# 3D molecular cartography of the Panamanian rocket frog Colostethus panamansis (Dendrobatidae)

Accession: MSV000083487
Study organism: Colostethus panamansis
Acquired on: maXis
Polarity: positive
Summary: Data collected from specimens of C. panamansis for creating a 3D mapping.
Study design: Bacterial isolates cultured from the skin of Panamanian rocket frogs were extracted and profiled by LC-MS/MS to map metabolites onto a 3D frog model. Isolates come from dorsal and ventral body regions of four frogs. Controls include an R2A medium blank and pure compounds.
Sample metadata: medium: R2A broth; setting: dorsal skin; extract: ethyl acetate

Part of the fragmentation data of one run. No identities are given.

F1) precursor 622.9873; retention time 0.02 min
BEGIN PEAKS
540.0062:100
477.9888:39
558.0169:32
475.9939:26
393.9703:22
455.9861:19
331.9533:13
413.9761:13
415.9727:13
541.0093:11
351.9613:9
457.9827:6
287.9465:6
125.9914:5
289.9435:5
353.9568:5
478.9883:5
559.0195:4
329.9593:4
END PEAKS

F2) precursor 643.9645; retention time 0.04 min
BEGIN PEAKS
602.0235:100
166.0524:42
357.8103:39
429.8244:37
318.9902:37
488.0450:36
316.9567:35
410.8810:32
184.9539:31
561.7552:31
448.9123:30
530.8771:30
380.8728:29
497.7818:29
312.9527:29
END PEAKS

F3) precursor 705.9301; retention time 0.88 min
BEGIN PEAKS
226.9500:100
362.9258:16
158.9640:14
242.9238:10
430.9139:5
322.8807:4
602.0256:4
227.9550:4
294.9428:4
106.9491:3
END PEAKS

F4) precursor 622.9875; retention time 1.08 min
BEGIN PEAKS
540.0056:100
477.9877:43
558.0168:36
475.9933:26
393.9696:22
455.9851:17
415.9705:16
413.9765:12
541.0059:11
331.9526:11
351.9595:8
289.9419:7
287.9471:6
290.9278:6
559.0233:5
329.9570:5
291.9404:5
478.9893:5
269.9342:5
END PEAKS

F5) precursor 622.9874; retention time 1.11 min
BEGIN PEAKS
540.0056:100
477.9890:34
558.0176:30
475.9926:24
393.9695:22
455.9863:18
413.9767:15
415.9718:15
331.9522:12
541.0110:12
351.9609:10
289.9425:6
457.9847:6
478.9893:5
373.9629:5
269.9357:5
290.9283:5
353.9564:5
329.9583:5
391.9760:4
END PEAKS

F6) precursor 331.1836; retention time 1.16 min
BEGIN PEAKS
118.0855:100
214.1304:95
155.0801:55
197.1057:16
215.1321:12
296.9037:9
156.0768:9
98.0621:7
119.0831:7
255.9693:6
161.0165:6
260.1613:5
105.0354:5
216.8996:4
276.8335:4
175.9793:4
239.0199:4
286.1455:4
301.1696:4
215.0668:4
164.9243:4
192.9668:4
END PEAKS

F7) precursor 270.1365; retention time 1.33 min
BEGIN PEAKS
211.1068:100
210.1218:18
183.1128:17
165.1024:14
141.0661:12
212.1078:9
98.0578:4
136.0622:4
END PEAKS

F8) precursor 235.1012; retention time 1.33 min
BEGIN PEAKS
110.0715:100
217.1065:11
207.1258:11
137.0713:8
162.1017:8
111.0716:7
166.0614:5
125.0698:5
154.0718:5
218.0957:5
121.0377:4
110.1069:4
171.0777:3
149.0557:3
122.0706:3
END PEAKS

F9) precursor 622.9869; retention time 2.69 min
BEGIN PEAKS
540.0058:100
477.9886:44
558.0177:34
393.9695:23
475.9953:22
455.9882:21
413.9764:14
415.9721:13
541.0074:13
331.9528:11
351.9601:10
457.9826:7
353.9550:7
289.9427:6
290.9265:6
478.9911:6
333.9484:5
559.0176:5
269.9376:5
END PEAKS

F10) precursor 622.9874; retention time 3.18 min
BEGIN PEAKS
540.0056:100
558.0170:37
477.9889:36
475.9940:21
393.9705:20
455.9868:15
415.9719:13
413.9745:12
541.0076:12
331.9510:11
351.9591:8
353.9569:6
478.9889:6
125.9921:5
457.9818:5
291.9375:5
289.9404:4
247.9324:4
329.9556:4
395.9671:4
END PEAKS

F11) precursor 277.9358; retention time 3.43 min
BEGIN PEAKS
262.9314:100
244.9229:45
226.9158:23
209.9097:11
159.0598:9
259.8966:8
264.9243:8
263.9388:7
201.0452:7
208.9014:7
245.9297:6
259.9395:6
117.0721:6
263.1447:6
264.0430:6
231.0505:6
206.9055:6
227.9271:5
228.8993:5
END PEAKS

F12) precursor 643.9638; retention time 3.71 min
BEGIN PEAKS
602.0206:100
498.7222:33
568.8967:32
172.0025:31
453.9248:30
161.9650:30
476.7325:27
464.0334:27
507.0663:26
END PEAKS

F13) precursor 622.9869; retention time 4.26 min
BEGIN PEAKS
540.0067:100
477.9894:37
558.0176:32
393.9704:24
455.9884:20
475.9957:20
331.9542:14
415.9719:14
413.9764:13
541.0104:12
351.9592:9
457.9847:7
290.9254:6
289.9444:6
395.9643:6
559.0201:5
478.9839:5
269.9369:5
END PEAKS

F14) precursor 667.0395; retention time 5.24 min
BEGIN PEAKS
622.0284:100
623.0335:16
540.0023:11
END PEAKS

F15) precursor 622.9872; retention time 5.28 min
BEGIN PEAKS
540.0086:100
558.0176:34
477.9911:34
455.9901:22
475.9938:20
393.9722:20
415.9732:14
413.9787:13
541.0149:13
351.9626:11
331.9569:10
289.9404:7
559.0190:6
457.9771:6
539.9304:6
287.9486:5
291.9455:5
478.9940:5
353.9508:4
602.0224:4
END PEAKS

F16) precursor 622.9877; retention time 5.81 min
BEGIN PEAKS
540.0061:100
477.9887:40
558.0164:34
455.9857:20
393.9689:20
475.9918:18
541.0080:14
415.9720:13
331.9523:12
413.9747:12
289.9436:8
351.9621:7
457.9792:7
353.9559:6
478.9905:5
373.9633:4
END PEAKS

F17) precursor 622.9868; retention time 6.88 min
BEGIN PEAKS
540.0052:100
558.0175:37
477.9906:36
393.9693:26
475.9940:22
455.9858:19
331.9527:16
415.9728:16
413.9762:14
541.0064:12
289.9428:7
351.9612:7
457.9819:7
290.9287:5
478.9838:5
269.9384:5
373.9636:5
333.9467:5
END PEAKS

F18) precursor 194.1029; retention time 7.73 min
BEGIN PEAKS
135.0437:100
107.0489:55
136.0467:11
108.0518:6
END PEAKS

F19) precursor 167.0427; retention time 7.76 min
BEGIN PEAKS
151.0243:100
133.0127:31
134.0100:10
152.0279:7
125.0045:7
124.0879:6
151.1178:6
143.9996:5
115.0052:5
152.0114:5
END PEAKS

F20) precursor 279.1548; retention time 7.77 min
BEGIN PEAKS
262.9330:100
244.9224:32
226.9091:19
258.9715:13
264.9395:12
137.1106:11
168.8855:11
259.9571:10
263.9360:10
222.8828:10
215.7969:8
194.0080:8
212.9601:8
275.9317:7
236.9129:7
245.9238:7
176.0934:7
100.0776:7
215.1266:7
215.9550:7
227.9115:6
121.0800:6
END PEAKS

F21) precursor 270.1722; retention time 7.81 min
BEGIN PEAKS
211.1435:100
183.1478:43
212.1472:19
98.0595:12
138.1300:10
184.1524:7
166.1217:6
141.1034:6
256.9802:5
258.9678:5
253.1695:5
125.0749:4
240.9644:4
213.1443:4
224.9246:3
210.1583:3
END PEAKS

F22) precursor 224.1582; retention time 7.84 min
BEGIN PEAKS
97.0762:100
128.1071:41
202.9672:40
184.9544:37
165.1361:31
166.9455:23
183.1646:14
164.9474:12
215.9377:12
209.0267:12
130.0773:11
135.0851:11
151.0748:10
167.9164:10
216.9212:9
119.9984:9
192.9360:9
132.9678:9
186.0924:9
203.9406:9
210.9452:9
109.1020:9
END PEAKS

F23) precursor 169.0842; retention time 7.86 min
BEGIN PEAKS
151.0206:100
133.0114:99
154.0715:75
135.0104:64
141.1044:44
99.9749:42
155.0771:42
135.9469:41
167.0804:40
96.0805:37
98.0485:37
135.9702:36
134.9919:36
113.1087:36
167.0624:35
134.9572:35
149.9662:34
116.8712:33
109.0785:32
149.0380:31
139.9841:30
125.0759:30
END PEAKS

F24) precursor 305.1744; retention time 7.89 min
BEGIN PEAKS
209.1286:100
125.0713:60
154.0740:18
210.1288:13
181.1325:12
126.0715:9
268.9865:9
112.0654:8
153.0615:8
188.0026:7
286.9979:7
152.1282:7
181.1041:6
245.1294:6
151.1210:6
261.9131:6
264.9241:6
212.1552:6
246.8812:5
190.0352:5
194.1263:5
225.0846:5
END PEAKS

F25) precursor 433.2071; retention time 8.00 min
BEGIN PEAKS
387.1950:100
388.1787:56
222.1496:27
267.1662:22
103.1215:15
389.1845:14
387.1551:10
260.0957:9
249.1595:8
386.2190:8
288.0844:7
193.1306:7
270.0886:7
340.1245:6
234.1516:6
408.1437:6
118.0841:6
241.1192:6
136.9998:6
167.0210:6
299.8365:6
194.1256:6
END PEAKS

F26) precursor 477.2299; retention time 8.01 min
BEGIN PEAKS
432.2036:100
294.1650:24
433.2047:17
386.1991:16
418.1902:13
434.1971:11
276.1603:9
460.2523:8
153.1116:7
248.1294:7
248.1681:6
226.0149:6
321.3649:6
220.1244:6
201.0234:6
275.2076:6
291.0680:5
140.9414:5
187.0764:5
212.0988:5
364.0318:5
255.1153:5
END PEAKS

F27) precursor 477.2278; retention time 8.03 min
BEGIN PEAKS
432.2022:100
294.1691:35
433.2084:9
276.1577:9
163.1146:7
430.1868:7
295.1711:7
294.2085:7
386.1894:6
475.2592:5
415.1973:5
237.1118:5
276.9205:5
337.9448:5
431.1991:4
235.1163:4
266.1718:4
140.0695:4
446.1903:4
190.1264:4
358.1838:4
126.0352:4
END PEAKS

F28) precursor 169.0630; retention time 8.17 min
BEGIN PEAKS
115.0547:100
142.0636:68
143.0672:13
167.0587:11
116.0566:11
148.9765:11
111.0581:9
114.0354:9
141.0563:9
121.8424:8
140.0462:8
166.0705:8
151.0209:7
153.0012:7
127.0460:6
END PEAKS

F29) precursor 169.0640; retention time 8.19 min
BEGIN PEAKS
115.0543:100
142.0656:39
151.0242:24
121.0659:18
116.0603:15
142.1251:13
167.0664:12
END PEAKS

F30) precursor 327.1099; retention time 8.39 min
BEGIN PEAKS
136.0743:100
107.0495:39
254.1180:26
114.0434:17
301.1021:17
283.0936:17
119.0474:15
181.1431:11
146.0613:9
255.1266:8
221.0899:8
289.8950:8
96.9536:7
160.0755:7
137.0756:6
219.9385:6
299.1369:6
219.8301:6
164.0779:6
152.0310:6
213.0670:6
127.0548:5
END PEAKS

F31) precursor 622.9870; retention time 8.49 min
BEGIN PEAKS
540.0059:100
477.9878:37
558.0160:32
475.9936:24
393.9697:24
455.9858:20
415.9710:14
413.9778:14
541.0079:13
351.9595:11
331.9519:10
289.9429:9
353.9563:6
457.9836:6
287.9477:6
478.9808:5
373.9660:5
274.9306:5
559.0203:5
329.9558:5
395.9686:4
333.9486:4
END PEAKS

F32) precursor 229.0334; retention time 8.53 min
BEGIN PEAKS
181.0962:100
125.0708:31
182.1025:11
166.9459:4
202.9626:4
148.9339:3
END PEAKS

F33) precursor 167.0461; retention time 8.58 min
BEGIN PEAKS
133.0120:100
151.0206:56
120.0798:29
152.0340:20
104.9866:19
149.0423:19
134.9449:18
124.0857:14
151.0457:14
133.9626:14
137.0561:14
END PEAKS

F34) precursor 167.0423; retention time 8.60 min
BEGIN PEAKS
151.0224:100
134.0111:46
133.0138:34
153.0197:29
120.9817:26
125.9180:21
98.9295:21
132.9889:20
163.1643:20
151.0993:19
105.0752:18
152.0273:15
END PEAKS

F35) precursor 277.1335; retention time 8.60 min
BEGIN PEAKS
136.0739:100
107.0486:43
204.1406:23
171.1124:23
119.0487:22
232.1306:15
137.0760:10
205.1399:10
249.1615:10
108.0533:7
233.1347:7
126.0907:6
149.0846:5
122.0643:5
160.0853:4
171.0856:4
170.1054:4
172.1121:4
215.1171:4
220.1379:4
120.0815:4
125.8613:3
END PEAKS

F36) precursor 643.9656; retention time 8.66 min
BEGIN PEAKS
415.8542:100
364.0521:96
254.1584:90
519.8596:88
447.2064:87
391.1117:80
478.9814:80
150.0577:79
211.0526:79
234.9717:78
174.0875:76
233.1332:75
305.9323:73
518.0088:73
339.0883:71
536.8943:71
346.9751:70
415.0263:70
319.0515:68
431.9523:68
305.1336:67
325.2275:67
END PEAKS

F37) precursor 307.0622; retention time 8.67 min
BEGIN PEAKS
204.0432:100
241.1074:50
184.0048:33
123.0777:28
124.0868:26
108.0454:25
122.0724:25
120.0449:19
136.0352:16
185.0082:12
262.1204:12
257.0012:11
121.0503:10
125.0717:9
253.8824:9
138.0654:8
98.0520:8
95.0657:8
105.0443:8
218.8631:8
288.1629:8
242.0717:7
END PEAKS

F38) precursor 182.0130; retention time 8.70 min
BEGIN PEAKS
164.0167:100
120.0436:71
148.0385:37
96.0440:22
152.0164:20
140.0138:15
110.0571:15
149.0478:13
136.0207:9
109.0495:9
165.0311:9
122.0570:8
150.9582:7
163.9885:7
100.9568:6
132.0004:6
134.9825:5
142.0171:5
163.7999:5
148.1013:5
180.0171:5
163.0250:5
END PEAKS

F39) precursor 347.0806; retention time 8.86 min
BEGIN PEAKS
272.0082:100
139.0840:93
130.0646:65
253.9963:60
267.1331:38
196.0909:32
303.1187:31
217.0436:31
304.0080:30
211.1420:29
329.0790:27
331.1109:23
152.0588:22
228.0203:21
197.0998:20
165.1113:18
122.0601:17
210.0071:17
285.0992:17
237.1203:17
210.9773:17
284.0949:16
END PEAKS

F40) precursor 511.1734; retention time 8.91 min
BEGIN PEAKS
301.0729:100
302.0774:19
323.0469:14
226.0266:7
171.0933:6
235.0082:5
373.1127:5
208.0045:5
336.1818:5
302.9953:5
212.1118:5
306.1368:5
433.1498:5
336.0646:5
163.0842:5
168.1025:5
195.0416:4
261.9771:4
319.1949:4
507.0068:4
507.3562:4
136.0822:4
END PEAKS

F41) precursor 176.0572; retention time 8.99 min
BEGIN PEAKS
130.0650:100
131.0677:20
118.0641:13
158.0612:8
103.0510:7
146.0646:6
96.8963:6
129.0515:5
132.0402:4
105.9857:4
125.9541:4
169.0280:4
END PEAKS

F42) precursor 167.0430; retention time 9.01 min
BEGIN PEAKS
151.0238:100
133.0134:58
149.0434:28
135.0107:11
153.0176:9
150.0435:7
140.9859:7
152.0249:5
132.9664:5
134.0179:5
END PEAKS

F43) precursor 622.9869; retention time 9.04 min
BEGIN PEAKS
540.0049:100
477.9887:39
558.0158:36
475.9937:27
455.9860:22
393.9699:20
331.9532:14
413.9773:13
415.9717:12
541.0073:11
289.9438:7
457.9847:7
351.9586:6
353.9534:5
559.0176:5
329.9533:5
END PEAKS

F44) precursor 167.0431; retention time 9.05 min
BEGIN PEAKS
151.0239:100
133.0144:34
152.0262:14
149.0476:11
115.0569:7
164.0085:6
134.0101:5
153.0348:5
121.0134:5
152.9698:4
115.0022:4
120.0829:4
153.0184:4
132.9939:4
154.9718:4
END PEAKS

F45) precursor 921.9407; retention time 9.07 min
BEGIN PEAKS
644.0042:100
265.0702:90
776.8975:47
877.8170:45
528.0778:44
541.2976:43
358.9634:42
327.1764:41
899.7635:40
622.9619:39
622.0362:38
668.1076:36
902.9087:35
592.8839:33
165.9256:31
633.9048:31
662.9097:31
725.0928:31
283.1922:30
296.0341:30
301.0918:30
714.0465:30
END PEAKS

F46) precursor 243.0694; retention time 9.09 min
BEGIN PEAKS
172.0860:100
216.0758:90
198.0658:62
170.0727:21
145.0754:16
173.0899:12
200.0796:12
217.0786:11
199.0682:11
130.0642:7
190.0958:6
118.0640:4
157.0622:4
197.1260:4
103.0543:4
225.0777:3
END PEAKS

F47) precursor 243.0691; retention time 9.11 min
BEGIN PEAKS
172.0870:100
198.0659:97
216.0760:85
170.0728:33
145.0750:25
200.0811:18
173.0874:14
217.0810:13
225.0772:10
154.0698:9
157.0637:9
218.0824:8
182.0661:7
118.0636:7
98.9755:6
199.0668:6
130.0663:5
156.0517:5
185.0701:5
173.0650:4
190.1007:4
156.1683:4
END PEAKS

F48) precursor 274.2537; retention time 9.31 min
BEGIN PEAKS
256.2626:100
106.0860:55
257.2655:33
230.2467:27
102.0928:18
212.2406:7
236.0584:6
107.0863:4
END PEAKS

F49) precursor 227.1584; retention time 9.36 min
BEGIN PEAKS
154.1596:100
182.1533:72
114.0914:55
145.0639:35
135.0911:27
107.0482:16
136.1024:16
199.1789:15
183.1522:14
155.1581:14
105.0334:13
122.0955:13
117.0745:12
114.0423:10
97.0654:9
113.0347:9
213.1007:9
112.1093:8
214.1045:7
133.0702:7
98.0990:7
164.1395:7
END PEAKS

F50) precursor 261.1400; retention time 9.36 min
BEGIN PEAKS
120.0805:100
188.1433:25
114.0916:16
105.0682:13
113.0358:12
146.0924:9
189.1461:8
132.0858:7
121.0837:7
233.1612:7
103.0555:6
129.0666:4
217.1564:4
127.0513:4
216.1352:4
190.1443:4
192.1545:4
123.0819:4
152.1087:4
198.1289:3
203.0564:3
172.0932:3
END PEAKS

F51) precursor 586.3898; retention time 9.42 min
BEGIN PEAKS
235.1166:100
558.0162:46
236.1199:23
363.2681:18
283.1445:17
237.1319:15
293.2379:15
396.2166:15
439.0339:14
479.9141:14
123.1135:13
195.0678:13
156.0378:13
180.9111:13
239.9829:13
295.1521:12
312.1135:12
581.9932:12
270.9077:12
207.1272:12
272.9203:12
131.0378:12
END PEAKS

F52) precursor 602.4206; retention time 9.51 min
BEGIN PEAKS
251.1472:100
585.4391:32
575.4619:14
461.3860:12
529.4508:11
166.0584:11
542.2122:9
176.0684:8
473.3682:8
574.4462:8
140.0686:8
435.3797:8
234.1177:8
111.0845:8
425.2841:8
389.1048:7
260.1212:7
348.7738:7
555.3419:7
395.0228:6
416.9818:6
240.1955:6
END PEAKS

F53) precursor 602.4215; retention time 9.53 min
BEGIN PEAKS
251.1510:100
585.4327:34
252.1527:14
461.3849:13
223.1563:11
518.4012:11
166.0630:10
246.1313:8
335.2881:7
193.1627:7
167.1081:7
174.0884:7
110.0682:7
586.4491:6
178.1278:6
267.9934:6
277.0100:6
351.3275:6
358.9543:6
545.8205:6
584.4698:6
180.1731:5
END PEAKS

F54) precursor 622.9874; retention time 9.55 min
BEGIN PEAKS
540.0057:100
477.9900:41
558.0192:36
475.9934:26
393.9702:22
455.9872:18
413.9759:18
331.9546:12
541.0062:11
351.9579:11
415.9734:10
395.9655:8
329.9581:6
125.9910:6
289.9420:5
373.9645:5
333.9537:5
478.9881:5
288.9302:4
411.9826:4
457.9816:4
269.9350:4
END PEAKS

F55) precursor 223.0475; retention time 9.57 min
BEGIN PEAKS
109.0629:100
207.0318:99
208.0290:84
209.0092:76
188.9706:61
131.0710:54
185.8819:51
177.0884:50
181.1306:50
197.0825:45
105.0695:45
171.0077:45
210.0088:45
171.0652:38
183.0948:38
193.0007:36
END PEAKS

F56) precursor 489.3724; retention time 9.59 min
BEGIN PEAKS
444.3519:100
445.3524:20
135.0811:14
446.3508:13
368.2901:8
426.3420:7
223.1305:6
360.2903:6
338.1911:5
178.8987:5
237.0789:5
203.0598:5
198.0856:5
221.0970:5
109.0863:5
284.1407:5
309.8335:5
444.7573:5
141.1023:5
315.0391:5
423.1149:5
214.9301:4
END PEAKS

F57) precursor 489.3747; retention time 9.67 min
BEGIN PEAKS
444.3489:100
445.3510:39
446.3513:17
426.3325:7
125.0602:7
225.0379:7
454.1524:6
145.0347:6
186.0839:6
341.1299:6
372.0758:6
369.1870:6
220.1111:6
198.1829:5
339.0584:5
283.0837:5
367.2071:5
392.9879:5
135.9784:5
328.9546:5
187.0737:5
188.9826:5
END PEAKS

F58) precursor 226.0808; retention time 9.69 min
BEGIN PEAKS
181.0751:100
208.0849:73
198.1027:58
143.0610:35
156.0827:16
209.0907:12
182.0801:11
183.0791:10
117.0598:9
103.0535:8
130.0633:6
154.0649:6
167.0594:6
148.9687:5
180.9790:5
167.0191:5
155.0862:4
155.0655:4
170.0311:4
118.0620:3
157.0749:3
189.0645:3
END PEAKS

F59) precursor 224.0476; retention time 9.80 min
BEGIN PEAKS
209.0112:100
191.0038:48
207.0378:42
103.0522:31
210.0084:29
161.1067:26
117.0679:23
197.9911:22
203.0894:22
191.0850:19
122.0337:18
209.9497:18
218.8967:18
152.0824:18
198.9803:18
153.0652:17
164.9853:17
END PEAKS

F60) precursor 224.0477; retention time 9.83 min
BEGIN PEAKS
207.0347:100
209.0084:53
190.9993:34
137.1037:25
148.9860:22
171.0145:19
174.9725:19
131.0022:17
217.9584:16
181.0739:16
210.9931:16
187.9606:15
146.0990:15
169.0346:15
121.0742:14
197.0123:14
137.0067:13
165.0489:13
179.0060:12
END PEAKS

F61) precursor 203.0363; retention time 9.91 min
BEGIN PEAKS
186.0486:100
185.0421:57
125.0075:13
187.0497:11
109.0111:7
184.0359:7
97.0128:6
188.0519:6
126.0099:4
189.0731:4
171.0257:4
127.0024:3
155.9716:3
110.0147:3
END PEAKS

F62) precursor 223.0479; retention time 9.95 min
BEGIN PEAKS
190.9993:100
209.0105:80
207.0292:62
115.0990:53
151.0253:53
144.0445:35
167.0562:31
121.0983:29
169.0447:29
176.1392:26
202.9617:26
119.0924:24
198.9509:24
213.9731:24
138.1295:22
152.0730:22
180.1458:21
153.1114:21
164.9826:20
191.1294:19
END PEAKS

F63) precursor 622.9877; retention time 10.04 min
BEGIN PEAKS
540.0054:100
477.9880:42
558.0149:36
393.9709:26
475.9956:22
455.9873:19
415.9737:15
413.9765:13
331.9552:12
541.0097:12
351.9619:8
289.9429:8
291.9360:6
457.9825:6
269.9366:6
353.9570:6
395.9666:5
373.9637:5
309.9508:5
274.9276:4
414.9749:4
478.9829:4
END PEAKS
